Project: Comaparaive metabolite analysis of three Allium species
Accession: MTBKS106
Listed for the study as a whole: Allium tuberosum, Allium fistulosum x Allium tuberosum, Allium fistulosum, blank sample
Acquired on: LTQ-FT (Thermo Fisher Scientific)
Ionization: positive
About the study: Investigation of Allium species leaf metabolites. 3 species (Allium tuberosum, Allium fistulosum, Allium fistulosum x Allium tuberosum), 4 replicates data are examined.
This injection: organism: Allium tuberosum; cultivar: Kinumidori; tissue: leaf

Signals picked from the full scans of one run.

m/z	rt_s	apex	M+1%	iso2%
961.794	2260	1.6e4	-	-
518.324	2262	9.2e4	30	-
962.796	2264	3.1e4	-	-
391.109	2265	3.9e4	-	-
578.312	2265	2.2e4	-	-
318.089	2265	1.7e4	-	-
338.109	2267	2.1e4	-	-
1056.090	2267	1.5e4	-	-
470.357	2267	1.4e4	-	-
308.001	2269	2.5e4	-	-
702.214	2269	1.5e4	-	-
465.127	2273	3.3e4	-	-
811.375	2273	1.6e4	-	-
302.305	2275	6.5e4	-	-
389.121	2275	1.5e4	-	-
317.090	2276	6.5e4	-	-
826.495	2276	2.1e4	-	-
578.813	2278	1.6e4	-	-
419.441	2278	1.5e4	-	-
249.206	2280	4.8e4	-	-
142.098	2280	2.8e4	-	-
810.874	2282	3.3e4	-	-
818.413	2282	2.5e4	-	-
541.282	2284	4.7e4	-	-
1056.843	2284	4.6e4	-	-
812.419	2284	2.6e4	-	-
610.294	2285	3.7e4	21	-
236.185	2287	5.5e4	-	-
607.265	2287	1.6e4	-	-
330.303	2289	1.9e4	-	-
224.012	2290	5.7e4	-	-
469.354	2290	5.4e4	-	-
810.378	2290	4.1e4	-	-
378.027	2290	2.4e4	-	-
349.148	2292	3.1e4	-	-
961.795	2292	2.2e4	-	-
660.396	2294	3.0e4	-	-
419.191	2294	1.6e4	-	-
625.346	2294	1.5e4	-	-
625.359	2296	9.9e4	30	-
317.090	2296	7.4e4	-	-
607.348	2296	7.4e4	53	18
359.744	2296	1.7e4	-	-
315.089	2299	3.5e4	-	-
558.586	2301	2.9e4	-	-
555.175	2301	2.1e4	-	-
539.611	2301	1.6e4	-	-
359.750	2305	1.7e4	-	-
810.501	2307	2.0e4	-	-
512.273	2307	1.5e4	-	-
539.623	2309	1.8e4	-	-
269.813	2309	1.4e4	-	-
377.041	2310	7.6e4	-	-
237.044	2310	6.3e4	-	-
810.902	2312	6.5e4	-	-
591.188	2312	4.4e4	-	-
357.014	2314	5.3e4	-	-
374.041	2314	4.0e4	-	-
965.289	2316	3.8e4	-	-
142.097	2316	2.2e4	-	-
235.176	2316	2.2e4	-	-
810.936	2317	4.3e4	-	-
264.090	2317	1.8e4	-	-
224.012	2319	5.6e4	-	-
249.206	2319	3.9e4	-	-
1057.093	2319	2.8e4	-	-
376.033	2319	2.5e4	-	-
625.276	2319	1.7e4	-	-
463.138	2319	1.5e4	-	-
315.097	2320	5.6e4	-	-
962.296	2322	4.1e4	-	-
599.439	2322	1.9e4	-	-
615.405	2322	1.8e4	-	-
381.036	2324	4.6e4	-	-
810.380	2324	3.9e4	44	-
253.086	2324	3.2e4	-	-
630.192	2324	1.5e4	-	-
538.149	2327	1.9e4	-	-
389.105	2327	1.8e4	-	-
1120.730	2330	1.9e4	-	-
311.995	2330	1.4e4	-	-
540.605	2332	2.6e4	-	-
142.097	2332	2.3e4	-	-
1408.790	2332	1.9e4	-	-
198.185	2332	1.5e4	-	-
682.090	2335	2.7e4	-	-
480.157	2339	3.8e4	-	-
409.031	2339	2.7e4	-	-
415.018	2339	2.0e4	-	-
609.240	2339	1.9e4	-	-
810.874	2341	3.3e4	-	-
269.812	2341	1.6e4	-	-
327.008	2343	2.5e4	-	-
615.391	2343	2.0e4	-	-
329.005	2343	1.4e4	-	-
382.029	2345	2.7e4	-	-
419.442	2345	2.1e4	-	-
615.416	2345	1.7e4	-	-
463.138	2346	1.6e4	-	-
607.264	2348	1.5e4	-	-
